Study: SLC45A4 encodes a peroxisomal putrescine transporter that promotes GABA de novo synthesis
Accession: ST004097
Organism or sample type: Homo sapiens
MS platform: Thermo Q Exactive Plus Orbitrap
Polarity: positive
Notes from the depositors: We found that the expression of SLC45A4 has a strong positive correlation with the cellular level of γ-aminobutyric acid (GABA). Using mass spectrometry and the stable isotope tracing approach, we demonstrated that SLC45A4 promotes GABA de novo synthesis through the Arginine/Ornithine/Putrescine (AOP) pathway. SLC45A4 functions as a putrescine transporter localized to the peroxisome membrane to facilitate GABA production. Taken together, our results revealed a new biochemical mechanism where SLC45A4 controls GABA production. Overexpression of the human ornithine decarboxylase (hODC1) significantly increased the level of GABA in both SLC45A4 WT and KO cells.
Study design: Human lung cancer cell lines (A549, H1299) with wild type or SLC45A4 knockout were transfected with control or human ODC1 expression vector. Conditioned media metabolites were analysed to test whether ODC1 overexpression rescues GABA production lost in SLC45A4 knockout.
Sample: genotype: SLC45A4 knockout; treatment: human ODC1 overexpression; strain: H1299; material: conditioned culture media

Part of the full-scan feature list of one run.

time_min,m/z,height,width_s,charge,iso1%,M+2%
6.24,861.921,2.3e5,8,-,-,-
6.24,106.046,1.7e5,11,-,-,-
6.24,586.891,1.7e5,6,-,-,-
6.24,225.205,1.3e5,3,-,-,-
6.24,391.997,1.3e5,2,-,-,-
6.24,821.419,1.2e5,5,-,-,-
6.24,120.987,1.1e5,3,-,-,-
6.24,386.078,9.4e4,2,-,-,-
6.24,541.951,2.4e5,11,-,-,-
6.24,458.970,2.2e5,11,-,-,-
6.24,222.071,2.0e5,11,-,-,-
6.24,169.980,1.3e5,4,-,-,-
6.24,333.955,1.3e5,4,-,-,-
6.24,348.896,1.2e5,5,-,-,-
6.24,128.907,1.1e5,7,-,-,-
6.24,792.891,7.9e4,5,-,-,-
6.25,739.906,1.5e5,6,-,-,-
6.25,286.126,1.2e5,10,-,-,-
6.25,870.938,2.5e5,11,-,-,-
6.25,187.045,2.0e5,11,-,-,-
6.25,727.932,1.8e5,4,-,-,-
6.25,337.967,1.7e5,11,-,-,-
6.25,266.893,1.5e5,8,-,-,-
6.25,740.896,1.5e5,3,-,-,-
6.25,259.115,1.4e5,12,-,-,-
6.25,633.942,1.4e5,2,-,-,-
6.25,299.009,1.4e5,4,-,-,-
6.25,419.971,1.3e5,9,-,-,-
6.25,105.016,1.0e5,4,-,-,-
6.26,708.912,1.8e5,6,-,-,-
6.26,189.074,1.7e5,8,-,-,-
6.26,385.210,1.6e5,6,-,-,-
6.26,790.915,1.5e5,6,-,-,-
6.26,441.298,1.5e5,2,-,-,-
6.26,281.957,1.4e5,10,-,-,-
6.26,438.917,1.4e5,9,-,-,-
6.26,481.917,9.8e4,4,-,-,-
6.26,528.961,1.6e5,5,-,-,-
6.26,522.950,1.1e5,4,-,-,-
6.27,321.950,2.0e5,8,-,-,-
6.27,191.115,1.4e5,3,-,-,-
6.27,285.142,1.3e5,8,-,-,-
6.27,519.969,1.1e5,4,-,-,-
6.27,599.854,1.0e5,6,-,-,-
6.27,602.948,2.1e5,11,-,-,-
6.27,317.209,1.5e5,7,-,-,-
6.27,104.009,1.2e5,5,-,-,-
6.27,520.920,9.4e4,2,-,-,-
6.27,166.017,8.2e4,2,-,-,-
6.27,283.069,8.0e4,3,-,-,-
6.27,466.981,7.2e4,4,-,-,-
6.28,544.907,2.2e5,7,-,-,-
6.28,730.895,1.5e5,3,-,-,-
6.28,198.951,1.4e5,12,-,-,-
6.28,399.178,1.4e5,2,-,-,-
6.28,271.115,6.4e4,4,-,-,-
6.28,268.862,1.5e5,3,-,-,-
6.28,177.038,1.2e5,6,-,-,-
6.28,147.016,9.1e4,2,-,-,-
6.29,331.209,1.6e5,18,-,-,-
6.29,306.160,1.1e5,6,-,-,-
6.29,710.890,1.0e5,6,-,-,-
6.29,213.110,9.5e4,4,-,-,-
6.29,360.924,9.2e4,9,-,-,-
6.29,236.933,8.7e4,5,-,-,-
6.29,366.950,7.3e4,6,-,-,-
6.29,626.910,2.3e5,7,-,-,-
6.29,482.906,1.8e5,6,-,-,-
6.29,338.108,1.7e5,16,-,-,-
6.29,242.100,1.4e5,6,-,-,-
6.29,263.985,1.0e5,8,-,-,-
6.29,648.891,1.0e5,6,-,-,-
6.29,243.121,9.9e4,7,-,-,-
6.29,202.944,9.5e4,7,-,-,-
6.29,566.889,8.9e4,5,-,-,-
6.29,323.003,8.9e4,9,-,-,-
6.29,652.847,7.5e4,4,-,-,-
6.29,405.186,7.4e4,2,-,-,-
6.29,355.282,6.9e4,3,-,-,-
6.30,393.297,2.5e5,7,-,-,-
6.30,438.942,2.5e5,8,-,-,-
6.30,174.082,2.1e5,8,-,-,-
6.30,422.885,2.1e5,5,-,-,-
6.30,245.136,1.7e5,4,-,-,-
6.30,172.058,1.5e5,7,-,-,-
6.30,484.886,1.3e5,5,-,-,-
6.30,197.090,1.1e5,5,-,-,-
6.30,128.908,9.2e4,6,-,-,-
6.30,231.120,5.7e4,6,-,-,-
6.30,155.964,2.0e5,22,-,-,-
6.30,356.913,1.7e5,8,-,-,-
6.30,628.888,1.4e5,6,-,-,-
6.30,304.008,1.3e5,7,-,-,-
6.30,223.009,7.9e4,15,-,-,-
6.30,442.927,6.4e4,3,-,-,-
6.31,241.116,1.8e5,10,-,-,-
6.31,269.209,8.3e4,4,-,-,-
6.31,120.987,9.8e4,3,-,-,-
6.31,306.885,5.9e4,11,-,-,-
6.31,185.165,5.3e4,166,-,-,-
6.32,358.919,1.8e5,9,-,-,-
6.32,252.929,1.5e5,10,-,-,-
6.32,157.084,1.1e5,10,-,-,-
6.32,242.962,8.3e4,5,-,-,-
6.32,227.187,7.7e4,5,-,-,-
6.32,606.907,5.4e4,2,-,-,-
6.33,524.904,2.3e5,6,-,-,-
6.33,274.936,1.8e5,11,-,-,-
6.33,546.886,1.7e5,8,-,-,-
6.33,212.936,1.6e5,9,-,-,-
6.33,237.967,1.2e5,14,-,-,-
6.33,570.847,8.9e4,6,-,-,-
6.33,289.162,7.6e4,13,-,-,-
6.33,129.000,7.4e4,6,-,-,-
6.33,187.094,7.1e4,5,-,-,-
6.33,229.068,6.4e4,2,-,-,-
6.33,200.947,6.3e4,3,-,-,-
6.33,315.178,5.7e4,8,-,-,-
6.33,716.829,5.4e4,5,-,-,-
6.33,123.100,4.4e4,3,-,-,-
6.33,239.089,2.4e5,18,-,-,-
6.33,400.903,2.3e5,8,-,-,-
6.33,184.889,2.0e5,47,-,-,-
6.33,340.882,1.8e5,7,-,-,-
6.33,402.883,1.7e5,8,-,-,-
6.33,526.884,1.6e5,9,-,-,-
6.33,548.865,1.3e5,5,-,-,-
6.33,632.847,7.5e4,8,-,-,-
6.33,380.875,7.2e4,5,-,-,-
6.33,424.864,6.9e4,6,-,-,-
6.33,654.829,6.8e4,5,-,-,-
6.33,244.910,6.1e4,23,-,-,-
6.33,608.886,5.9e4,8,-,-,-
6.33,382.906,5.9e4,3,-,-,-
6.33,240.981,5.6e4,8,-,-,-
6.33,421.241,5.4e4,3,-,-,-
6.33,465.267,5.2e4,3,-,-,-
6.33,129.052,4.7e4,5,-,-,-
6.33,249.002,4.4e4,4,-,-,-
6.34,462.904,2.4e5,8,-,-,-
6.34,302.974,1.9e5,13,-,-,-
6.34,486.865,1.2e5,7,-,-,-
6.34,450.949,9.6e4,3,-,-,-
6.34,127.123,6.8e4,61,-,-,-
6.34,610.865,4.6e4,4,-,-,-
6.34,215.978,1.8e5,18,-,-,-
6.34,464.883,1.2e5,8,-,-,-
6.34,377.215,6.8e4,7,-,-,-
6.34,257.136,4.6e4,5,-,-,-
6.35,209.261,1.9e5,24,-,-,-
6.35,161.165,5.4e4,43,-,-,-
6.36,248.170,5.8e4,22,-,-,-
6.36,619.882,1.9e5,9,1,26,-
6.36,206.028,1.5e5,30,-,-,-
6.36,134.118,5.6e4,34,-,-,-
6.36,254.124,4.8e4,7,-,-,-
6.37,129.139,1.2e5,27,-,-,-
6.37,323.929,8.4e4,11,-,-,-
6.37,279.939,5.9e4,12,-,-,-
6.37,82.053,5.2e4,183,-,-,-
6.38,160.181,5.4e4,29,-,-,-
6.38,147.169,4.3e4,14,-,-,-
6.40,253.924,5.2e4,12,-,-,-
6.40,286.943,7.0e4,15,-,-,-
6.40,180.087,6.3e4,39,-,-,-
6.41,152.203,1.0e5,33,-,-,-
6.41,239.947,8.5e4,16,-,-,-
6.41,112.113,7.0e4,42,-,-,-
6.41,363.163,5.5e4,7,-,-,-
6.41,290.853,5.5e4,13,-,-,-
6.42,319.136,1.1e5,11,-,-,-
6.42,100.051,7.1e4,35,-,-,-
6.42,275.110,1.7e5,19,-,-,-
6.46,224.882,8.8e4,19,-,-,-
6.48,181.170,1.3e5,27,-,-,-
6.50,155.082,6.9e4,19,-,-,-
6.51,263.997,5.3e4,18,-,-,-
6.52,201.997,7.0e4,40,-,-,-
6.52,216.028,7.2e4,22,-,-,-
6.54,574.912,9.8e4,5,-,-,-
6.55,591.938,2.2e5,4,1,39,-
6.55,550.911,8.4e4,5,-,-,-
6.55,567.940,6.4e4,9,-,-,-
6.55,533.884,4.9e4,3,-,-,-
6.57,203.976,4.6e4,13,-,-,-
6.58,216.022,4.8e4,9,-,-,-
6.58,230.917,4.7e4,18,-,-,-
6.58,291.972,4.5e4,28,-,-,-
6.59,401.207,1.2e5,19,1,30,-
6.59,203.996,5.2e4,33,-,-,-
6.59,258.033,4.5e4,7,-,-,-
6.59,114.055,4.5e4,14,-,-,-
6.60,419.276,2.4e5,14,-,-,-
6.63,144.102,9.8e4,48,-,-,-
6.64,176.005,4.5e4,34,-,-,-
6.66,204.994,1.0e5,42,-,-,-
6.66,420.280,5.1e4,12,-,-,-
6.67,135.048,1.1e5,8,-,-,-
6.67,111.017,5.3e4,63,-,-,-
6.67,592.940,5.1e4,4,-,-,-
6.67,335.182,4.9e4,20,-,-,-
6.68,159.970,1.0e5,43,-,-,-
6.68,205.033,4.5e4,22,-,-,-
6.71,121.072,5.7e4,8,-,-,-
6.71,96.056,5.2e4,70,-,-,-
6.72,183.062,5.1e4,34,-,-,-
6.72,474.291,4.5e4,12,-,-,-
6.72,166.055,4.3e4,12,-,-,-
6.74,111.067,7.3e4,36,-,-,-
6.74,247.885,4.8e4,56,-,-,-
6.74,415.278,4.8e4,8,-,-,-
6.75,231.084,2.1e5,45,-,-,-
6.75,185.022,7.8e4,43,-,-,-
6.75,179.064,6.5e4,569,-,-,-
6.75,179.118,4.8e4,106,-,-,-
6.75,257.080,4.6e4,36,-,-,-
6.76,75.101,4.6e4,64,-,-,-
6.78,196.155,4.5e4,52,-,-,-
6.78,380.255,5.4e4,110,-,-,-
6.78,606.370,4.8e4,26,-,-,-
6.79,166.052,9.0e4,40,-,-,-
6.79,146.093,8.5e4,21,-,-,-
6.79,592.940,5.5e4,8,-,-,-
6.79,141.102,4.4e4,19,-,-,-
6.79,636.417,4.3e4,20,-,-,-
6.79,101.071,1.8e5,35,-,-,-
6.79,610.932,7.5e4,14,-,-,-
6.81,139.018,4.8e4,29,-,-,-
6.81,182.032,2.3e5,42,-,-,-
6.81,262.113,5.7e4,49,-,-,-
6.81,183.010,5.2e4,35,-,-,-
6.81,178.986,4.8e4,24,-,-,-
6.81,310.222,4.8e4,26,-,-,-
6.81,264.144,4.6e4,13,-,-,-
6.82,139.087,4.5e4,33,-,-,-
6.83,223.059,5.1e4,22,-,-,-
6.83,318.264,4.4e4,21,-,-,-
6.84,76.076,4.7e4,64,-,-,-
6.85,227.139,4.6e4,10,-,-,-
6.85,125.082,5.0e4,20,-,-,-
6.86,202.001,1.5e5,41,-,-,-
6.86,200.034,6.6e4,28,-,-,-
6.86,242.053,5.8e4,37,-,-,-
6.86,158.013,5.2e4,36,-,-,-
6.86,459.304,4.8e4,6,-,-,-
6.86,73.029,4.6e4,72,-,-,-
6.88,107.071,5.2e4,69,-,-,-
6.89,194.103,2.5e5,17,-,-,-
6.89,184.046,8.8e4,39,-,-,-
6.89,317.209,5.4e4,37,-,-,-
6.89,207.018,4.4e4,27,-,-,-
6.89,225.072,1.3e5,39,-,-,-
6.89,393.298,9.9e4,40,-,-,-
6.89,199.039,9.5e4,35,-,-,-
6.89,176.092,9.3e4,11,-,-,-
6.90,182.139,4.3e4,77,-,-,-
6.91,129.077,1.8e5,41,-,-,-
6.91,100.087,1.2e5,49,-,-,-
6.91,260.044,5.2e4,33,-,-,-
6.91,386.239,4.3e4,8,-,-,-
6.92,164.030,8.4e4,19,-,-,-
6.92,98.072,7.6e4,365,-,-,-
6.92,101.060,4.3e4,7,-,-,-
6.92,206.078,1.0e5,38,-,-,-
6.92,244.264,5.9e4,119,-,-,-
6.92,87.067,5.9e4,43,-,-,-
6.92,495.869,5.8e4,6,-,-,-
6.92,178.994,5.6e4,37,-,-,-
6.92,185.081,4.4e4,61,-,-,-
6.93,214.988,2.4e5,19,-,-,-
6.93,535.883,2.1e5,5,-,-,-
6.93,574.912,1.9e5,3,1,42,71
6.93,240.028,1.7e5,42,-,-,-
6.93,567.940,1.4e5,3,-,-,-
6.93,181.015,1.3e5,44,-,-,-
6.93,619.883,1.1e5,4,-,-,-
6.93,533.885,1.0e5,3,-,-,-
6.93,595.934,1.0e5,3,-,-,-
6.93,512.896,8.2e4,5,-,-,-
6.93,586.964,7.4e4,6,-,-,-
6.93,556.885,6.5e4,7,-,-,-
6.93,478.860,5.8e4,3,-,-,-
6.93,650.396,4.7e4,5,-,-,-
6.93,201.026,4.6e4,35,-,-,-
6.93,550.913,1.9e5,3,-,-,-
6.93,610.932,1.0e5,3,-,-,-
6.93,218.034,6.5e4,30,-,-,-
6.94,597.913,1.8e5,5,-,-,-
6.94,141.984,1.4e5,44,-,-,-
6.94,611.944,8.9e4,2,-,-,-
6.94,612.944,8.6e4,3,-,-,-
6.94,242.023,6.9e4,33,-,-,-
6.94,168.077,5.0e4,13,-,-,-
6.94,278.132,4.3e4,38,-,-,-
6.94,125.071,1.7e5,740,-,-,-
6.94,167.049,1.1e5,39,-,-,-
6.94,115.062,1.1e5,38,-,-,-
6.94,157.170,9.1e4,55,-,-,-
6.94,121.069,6.0e4,18,-,-,-
6.94,197.122,4.6e4,71,-,-,-
6.95,256.014,9.1e4,18,-,-,-
6.95,399.178,7.5e4,26,-,-,-
6.95,557.915,7.2e4,8,-,-,-
6.95,256.024,6.1e4,15,-,-,-
6.95,539.883,5.2e4,4,-,-,-
6.95,389.258,4.5e4,25,-,-,-
6.96,573.911,1.6e5,5,-,-,-
6.96,163.907,4.4e4,7,-,-,-
6.97,139.050,2.1e5,64,-,-,-
6.97,182.103,9.6e4,16,-,-,-
6.97,205.069,4.4e4,16,-,-,-
6.97,89.055,4.3e4,31,-,-,-
6.97,245.113,9.2e4,9,-,-,-
6.97,121.040,5.9e4,48,-,-,-
6.97,126.067,5.0e4,53,-,-,-
6.98,362.226,2.4e5,121,-,-,-
6.98,149.060,1.8e5,142,-,-,-
6.98,366.140,1.0e5,31,-,-,-
6.98,406.280,9.5e4,27,-,-,-
6.98,101.060,4.9e4,107,-,-,-
6.98,117.030,4.9e4,75,-,-,-
6.98,101.108,4.3e4,15,-,-,-
6.98,250.995,6.9e4,25,-,-,-
6.98,160.097,6.1e4,44,-,-,-
6.98,165.076,5.3e4,10,-,-,-
6.98,291.972,4.3e4,4,-,-,-
7.00,229.987,6.1e4,8,-,-,-
7.00,210.019,6.0e4,11,-,-,-
7.00,202.144,4.5e4,33,-,-,-
7.00,208.133,4.4e4,30,-,-,-
7.00,178.023,6.2e4,59,-,-,-
7.01,227.992,1.5e5,8,-,-,-
7.01,197.090,9.0e4,50,-,-,-
7.01,284.186,5.6e4,110,-,-,-
7.01,183.113,4.4e4,15,-,-,-
7.01,155.965,5.3e4,7,-,-,-
7.01,168.063,4.3e4,5,-,-,-
7.02,74.061,1.0e5,28,-,-,-
7.02,128.071,4.7e4,17,-,-,-
7.03,141.066,6.8e4,44,-,-,-
7.03,146.081,5.6e4,77,-,-,-
7.03,140.046,5.1e4,56,-,-,-
7.03,198.074,4.4e4,4,-,-,-
7.04,574.912,1.9e5,2,-,-,-
7.04,550.912,1.5e5,2,-,-,-
7.04,533.884,6.2e4,3,-,-,-
7.04,322.186,5.3e4,49,-,-,-
7.04,584.357,4.7e4,3,-,-,-
7.04,611.944,8.5e4,3,-,-,-
7.04,610.932,8.4e4,3,-,-,-
7.04,589.944,4.7e4,2,-,-,-
7.05,88.040,4.5e4,46,-,-,-
7.07,181.134,4.4e4,46,-,-,-
7.07,220.118,4.3e4,24,-,-,-
7.07,170.137,6.5e4,562,-,-,-
7.07,163.907,4.5e4,25,-,-,-
7.09,130.061,1.1e5,42,-,-,-
7.09,158.068,4.8e4,56,-,-,-
7.11,327.142,4.3e4,13,-,-,-
7.13,393.265,4.7e4,13,-,-,-
7.13,591.938,1.7e5,3,-,-,-
7.13,611.944,5.8e4,3,-,-,-
7.15,347.094,1.8e5,8,-,-,-
7.15,369.077,7.9e4,8,-,-,-
7.17,76.040,8.3e4,14,-,-,-
7.20,234.170,1.2e5,45,-,-,-
7.21,415.278,4.4e4,24,-,-,-
7.21,284.134,4.3e4,10,-,-,-
7.21,180.049,5.4e4,38,-,-,-
7.22,200.968,4.5e4,23,-,-,-
7.23,591.938,1.2e5,2,-,-,-
7.24,203.934,1.3e5,61,-,-,-
7.24,611.944,6.3e4,3,-,-,-
7.28,269.016,1.4e5,29,-,-,-
7.29,360.150,1.8e5,8,-,-,-
7.33,254.005,1.6e5,34,-,-,-
7.33,232.023,5.8e4,29,-,-,-
7.33,233.005,4.9e4,30,-,-,-
7.34,264.061,8.0e4,34,-,-,-
7.34,214.984,6.4e4,26,-,-,-
7.37,287.100,5.1e4,32,-,-,-
7.38,227.068,1.4e5,108,-,-,-
7.39,225.052,1.5e5,121,-,-,-
7.40,163.983,4.7e4,28,-,-,-
7.40,244.094,1.8e5,375,-,-,-
7.40,259.105,4.8e4,25,-,-,-
7.43,574.912,9.9e4,3,-,-,-
7.43,160.097,4.2e4,8,-,-,-
7.43,591.938,1.3e5,2,-,-,-
7.43,611.944,6.2e4,2,-,-,-
7.43,550.912,4.4e4,2,-,-,-
7.45,264.254,4.6e4,51,-,-,-
7.45,288.290,2.0e5,547,-,-,-
7.45,385.091,9.6e4,98,-,-,-
7.45,330.958,7.9e4,20,-,-,-
7.45,273.043,5.7e4,19,-,-,-
7.45,437.291,5.3e4,46,-,-,-
7.45,264.144,5.1e4,126,-,-,-
7.45,628.383,5.1e4,38,-,-,-
7.45,394.353,4.7e4,92,-,-,-
